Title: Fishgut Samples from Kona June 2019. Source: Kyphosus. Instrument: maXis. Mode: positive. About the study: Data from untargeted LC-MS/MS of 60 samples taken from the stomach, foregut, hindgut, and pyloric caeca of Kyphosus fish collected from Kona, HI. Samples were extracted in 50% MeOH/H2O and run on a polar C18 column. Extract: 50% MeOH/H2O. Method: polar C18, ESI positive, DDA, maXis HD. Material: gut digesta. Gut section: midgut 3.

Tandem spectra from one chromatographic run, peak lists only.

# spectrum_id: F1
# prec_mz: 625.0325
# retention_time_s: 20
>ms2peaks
393.9709 | 3
455.9876 | 2
475.9950 | 3
477.9891 | 4
540.0060 | 11
558.0175 | 4
622.0286 | 100
623.0319 | 17
//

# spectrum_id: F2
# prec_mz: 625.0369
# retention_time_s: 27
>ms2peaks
393.9713 | 3
413.9770 | 2
455.9878 | 3
475.9933 | 3
477.9896 | 5
540.0070 | 13
558.0180 | 4
622.0291 | 100
623.0319 | 17
//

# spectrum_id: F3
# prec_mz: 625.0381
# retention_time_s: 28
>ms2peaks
393.9710 | 3
455.9879 | 3
475.9944 | 3
477.9901 | 5
540.0067 | 12
558.0175 | 4
622.0287 | 100
623.0311 | 19
//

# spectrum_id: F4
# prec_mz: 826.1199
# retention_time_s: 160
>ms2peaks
146.0606 | 2
188.0709 | 34
189.0745 | 4
205.0975 | 14
206.1000 | 2
622.0292 | 100
623.0317 | 16
624.0351 | 2
//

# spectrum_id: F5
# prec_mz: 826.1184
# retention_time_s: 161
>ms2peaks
146.0607 | 2
188.0710 | 34
189.0739 | 5
205.0975 | 14
622.0286 | 100
623.0312 | 15
624.0336 | 2
//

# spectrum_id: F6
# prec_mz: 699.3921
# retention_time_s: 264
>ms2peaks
86.0965 | 9
102.0545 | 5
120.0805 | 5
136.0759 | 2
159.0900 | 3
173.1293 | 2
183.1506 | 4
199.1805 | 3
201.1238 | 51
202.1271 | 5
203.1047 | 2
211.1438 | 3
213.0866 | 2
215.1393 | 5
227.1739 | 3
229.1190 | 56
229.1550 | 100
230.1211 | 6
230.1581 | 14
231.0985 | 8
243.1351 | 6
330.1639 | 5
340.1519 | 2
342.2365 | 7
343.2421 | 2
344.1809 | 6
358.1616 | 67
359.1652 | 12
360.1669 | 2
455.2130 | 2
471.2452 | 12
472.2494 | 3
//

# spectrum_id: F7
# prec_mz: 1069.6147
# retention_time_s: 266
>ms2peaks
86.0963 | 4
199.1811 | 4
227.1766 | 9
284.1974 | 26
285.2001 | 4
300.1192 | 26
301.1204 | 3
369.2867 | 17
370.2898 | 4
381.2502 | 3
385.2096 | 16
386.2141 | 3
397.2820 | 9
413.2035 | 51
414.2070 | 10
494.3347 | 3
498.2932 | 6
526.2870 | 30
527.2924 | 8
583.3101 | 6
639.3678 | 4
655.3283 | 4
673.3413 | 100
674.3433 | 32
675.3494 | 8
678.3821 | 3
696.3935 | 16
697.3961 | 7
781.4830 | 4
786.4255 | 3
809.4762 | 20
810.4809 | 8
843.4441 | 4
922.5576 | 10
923.5630 | 5
1069.6133 | 87
//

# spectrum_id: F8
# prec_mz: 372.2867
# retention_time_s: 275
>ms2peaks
86.0966 | 100
146.1173 | 36
147.1185 | 10
159.0927 | 7
184.0741 | 12
199.1816 | 46
227.1777 | 7
259.2058 | 13
329.0717 | 8
//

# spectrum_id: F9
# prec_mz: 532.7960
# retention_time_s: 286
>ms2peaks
84.0806 | 5
137.0597 | 6
144.1020 | 2
163.0741 | 4
175.1192 | 2
236.1496 | 6
246.1488 | 3
277.1818 | 3
305.1620 | 2
465.2796 | 2
512.3209 | 21
513.3256 | 8
530.3325 | 100
//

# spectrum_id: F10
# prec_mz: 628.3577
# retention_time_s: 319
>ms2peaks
86.0952 | 6
104.1062 | 23
105.1107 | 3
136.0733 | 3
184.0741 | 3
331.2556 | 3
333.2065 | 3
373.2028 | 6
377.2354 | 5
445.2942 | 30
446.2990 | 12
538.2576 | 5
569.2870 | 100
570.2874 | 31
571.2985 | 9
605.2742 | 4
625.0370 | 9
626.0383 | 3
626.3506 | 5
628.3596 | 17
//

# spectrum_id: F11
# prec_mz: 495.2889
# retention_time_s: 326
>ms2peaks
130.0867 | 2
148.1127 | 3
156.0771 | 2
198.1277 | 2
209.1294 | 3
261.1603 | 5
275.1768 | 3
284.2386 | 4
289.1933 | 2
302.2003 | 3
303.2048 | 3
304.2130 | 3
368.2949 | 13
369.3001 | 5
399.3277 | 6
413.3166 | 100
414.3190 | 31
415.3213 | 5
417.3359 | 4
//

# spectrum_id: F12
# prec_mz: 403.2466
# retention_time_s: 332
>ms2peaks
84.0797 | 5
107.0846 | 8
119.0854 | 10
122.1024 | 5
129.1030 | 9
130.0864 | 16
147.1152 | 5
159.1159 | 5
401.2345 | 17
403.2458 | 100
//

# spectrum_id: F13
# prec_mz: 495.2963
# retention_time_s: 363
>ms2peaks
86.0966 | 4
104.1072 | 11
119.0854 | 3
124.9993 | 7
184.0736 | 100
185.0771 | 6
236.1496 | 22
237.1526 | 2
311.2585 | 2
476.3324 | 3
//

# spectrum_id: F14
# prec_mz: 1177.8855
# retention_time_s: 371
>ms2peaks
339.2690 | 4
357.2796 | 100
358.2827 | 31
359.2857 | 4
375.2897 | 13
376.2930 | 3
785.5914 | 3
//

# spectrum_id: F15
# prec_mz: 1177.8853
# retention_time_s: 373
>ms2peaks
339.2689 | 4
357.2796 | 100
358.2829 | 27
359.2859 | 4
375.2899 | 10
376.2933 | 3
//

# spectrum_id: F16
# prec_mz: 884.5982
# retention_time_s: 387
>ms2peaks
104.1068 | 21
459.2484 | 46
460.2530 | 12
461.2542 | 3
518.3215 | 100
519.3248 | 32
520.3267 | 7
//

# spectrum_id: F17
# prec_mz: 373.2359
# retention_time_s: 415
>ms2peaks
119.0850 | 8
121.1013 | 3
122.0950 | 4
131.0825 | 7
132.0797 | 3
133.0989 | 4
134.0973 | 3
135.1174 | 4
137.0451 | 5
145.0996 | 4
146.0948 | 3
157.1024 | 3
159.1183 | 4
160.1158 | 4
175.1339 | 7
186.1283 | 4
199.1483 | 3
201.1662 | 4
358.2777 | 3
359.2906 | 3
370.2747 | 50
371.2773 | 100
373.2330 | 5
//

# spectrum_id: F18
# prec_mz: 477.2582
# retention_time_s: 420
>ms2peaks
104.1058 | 8
120.0809 | 9
166.0892 | 6
176.9918 | 72
184.0740 | 15
195.0031 | 38
196.0078 | 5
197.0787 | 5
251.0299 | 64
252.0356 | 10
308.2936 | 7
341.3038 | 13
385.2103 | 28
403.2212 | 8
475.3792 | 5
477.2578 | 100
//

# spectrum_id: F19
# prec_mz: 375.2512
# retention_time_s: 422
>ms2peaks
133.1034 | 6
137.0452 | 10
311.0314 | 5
375.2509 | 100
//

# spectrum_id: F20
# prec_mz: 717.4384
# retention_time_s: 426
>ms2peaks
184.0719 | 1
363.2126 | 3
367.2178 | 2
375.2484 | 2
376.2549 | 1
401.2326 | 1
437.1309 | 2
555.3837 | 7
556.3961 | 3
601.2609 | 6
602.2621 | 2
717.4388 | 100
//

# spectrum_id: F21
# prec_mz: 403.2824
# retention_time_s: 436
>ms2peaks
93.0693 | 4
112.9998 | 12
147.0411 | 4
169.0254 | 7
318.1811 | 8
354.3644 | 5
401.2243 | 4
401.2626 | 4
403.2827 | 100
//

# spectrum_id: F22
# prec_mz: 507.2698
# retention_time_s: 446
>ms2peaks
81.0688 | 4
86.0955 | 13
104.1069 | 100
105.1102 | 4
109.1006 | 2
124.9995 | 27
127.0749 | 17
137.1315 | 2
166.0625 | 2
176.9921 | 42
181.0288 | 7
184.0732 | 79
185.0756 | 4
195.0032 | 79
196.0041 | 5
238.2177 | 4
239.2344 | 3
240.0980 | 4
256.2298 | 10
269.0405 | 10
313.2757 | 63
314.2774 | 15
315.2837 | 2
337.2741 | 3
339.2935 | 3
353.2655 | 3
383.3272 | 9
415.2194 | 15
416.2234 | 3
433.2289 | 6
489.2582 | 8
507.2694 | 65
//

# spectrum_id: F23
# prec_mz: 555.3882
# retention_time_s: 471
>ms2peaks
184.0746 | 10
299.1972 | 26
300.2032 | 3
461.2036 | 2
485.1089 | 3
553.2758 | 3
553.3571 | 2
555.3875 | 100
//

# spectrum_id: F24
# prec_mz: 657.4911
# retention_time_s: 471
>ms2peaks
655.3979 | 5
657.4919 | 100
//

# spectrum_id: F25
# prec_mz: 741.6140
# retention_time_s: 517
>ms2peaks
116.0711 | 6
184.0742 | 11
247.2407 | 3
266.2587 | 2
380.3173 | 38
381.3194 | 10
382.3144 | 2
439.3906 | 11
738.6262 | 2
739.6353 | 3
741.6147 | 100
//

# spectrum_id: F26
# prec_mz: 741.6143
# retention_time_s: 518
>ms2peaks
116.0706 | 6
184.0716 | 6
380.3158 | 31
381.3212 | 12
439.3875 | 6
440.3981 | 4
465.2352 | 2
738.6339 | 2
739.6129 | 2
741.6135 | 100
//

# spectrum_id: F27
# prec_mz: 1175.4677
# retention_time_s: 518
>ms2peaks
587.2291 | 74
588.2322 | 30
589.2441 | 100
590.2476 | 38
591.2502 | 6
//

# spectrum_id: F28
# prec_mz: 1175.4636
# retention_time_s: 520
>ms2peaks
587.2286 | 100
588.2314 | 40
589.2432 | 66
590.2463 | 23
591.2494 | 5
//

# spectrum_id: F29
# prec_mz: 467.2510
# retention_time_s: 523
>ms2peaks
98.9831 | 3
124.9379 | 40
140.9972 | 3
142.9485 | 6
155.0099 | 11
156.9629 | 3
182.9778 | 4
184.0700 | 3
449.2409 | 100
450.2457 | 30
451.2561 | 11
452.2507 | 4
467.2509 | 46
//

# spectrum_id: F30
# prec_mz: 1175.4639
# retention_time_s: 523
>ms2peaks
587.2289 | 100
588.2324 | 39
589.2430 | 59
590.2478 | 20
591.2504 | 4
//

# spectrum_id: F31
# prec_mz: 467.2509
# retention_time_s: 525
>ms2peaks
124.9375 | 45
142.9485 | 11
155.0107 | 4
437.2070 | 6
449.2408 | 100
450.2431 | 14
451.2575 | 17
452.2542 | 3
467.2512 | 37
//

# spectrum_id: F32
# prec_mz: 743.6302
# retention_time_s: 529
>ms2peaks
116.0692 | 6
184.0743 | 3
200.9527 | 2
265.2532 | 3
336.3266 | 2
380.3152 | 43
381.3203 | 6
382.3266 | 2
439.3936 | 8
440.3932 | 3
467.2490 | 4
489.2318 | 3
681.4087 | 10
682.4186 | 11
683.4236 | 5
741.6146 | 14
743.6295 | 100
//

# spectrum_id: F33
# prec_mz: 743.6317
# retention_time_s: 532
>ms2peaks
116.0704 | 12
184.0732 | 8
248.8581 | 2
265.2458 | 2
266.2564 | 2
380.3170 | 32
381.3186 | 12
382.3195 | 3
439.3892 | 10
440.3958 | 4
554.5217 | 2
681.4177 | 8
682.4148 | 11
683.4221 | 3
684.4385 | 3
741.6154 | 16
743.6301 | 100
//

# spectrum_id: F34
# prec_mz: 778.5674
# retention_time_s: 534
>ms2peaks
184.0728 | 100
185.0796 | 5
252.2670 | 5
264.2739 | 7
278.2888 | 7
282.2774 | 14
288.2568 | 4
296.2955 | 20
300.2892 | 8
344.2812 | 7
489.2308 | 5
548.4995 | 9
566.5168 | 17
567.5198 | 7
584.5238 | 70
585.5300 | 22
586.5294 | 8
602.5339 | 38
603.5410 | 21
//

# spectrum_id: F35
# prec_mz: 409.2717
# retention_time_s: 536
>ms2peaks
113.0000 | 100
147.1146 | 7
169.0263 | 69
175.1507 | 6
184.0743 | 11
264.2732 | 6
//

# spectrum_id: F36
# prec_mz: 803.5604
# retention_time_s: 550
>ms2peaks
86.0961 | 4
118.0502 | 9
146.0443 | 15
164.0555 | 20
165.0592 | 4
182.0455 | 6
184.0734 | 100
185.0746 | 10
190.0340 | 4
200.0564 | 4
228.0526 | 8
265.2169 | 9
272.0796 | 4
274.2187 | 4
275.1982 | 7
276.2060 | 6
282.2435 | 4
311.2225 | 4
312.2866 | 11
346.2592 | 5
392.2448 | 8
420.2386 | 6
438.2462 | 23
455.2737 | 8
456.2583 | 16
473.2803 | 6
491.2917 | 4
509.3088 | 4
622.5026 | 4
640.5162 | 3
767.5356 | 7
785.5538 | 31
786.5538 | 15
787.5593 | 8
800.5392 | 6
803.5604 | 15
//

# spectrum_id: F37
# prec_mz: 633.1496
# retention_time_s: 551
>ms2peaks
322.2496 | 5
357.0723 | 6
631.4830 | 7
633.1495 | 100
//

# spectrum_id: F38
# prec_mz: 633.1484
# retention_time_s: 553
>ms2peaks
224.0662 | 3
225.0592 | 5
321.2470 | 4
331.0975 | 4
355.0705 | 5
356.0695 | 5
357.0670 | 4
361.0273 | 3
449.2463 | 3
467.2612 | 4
631.4285 | 3
631.4672 | 13
633.1500 | 100
//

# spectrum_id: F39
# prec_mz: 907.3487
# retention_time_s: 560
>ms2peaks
515.1948 | 1
907.3497 | 100
//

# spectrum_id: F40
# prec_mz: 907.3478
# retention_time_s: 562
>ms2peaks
907.3501 | 100
//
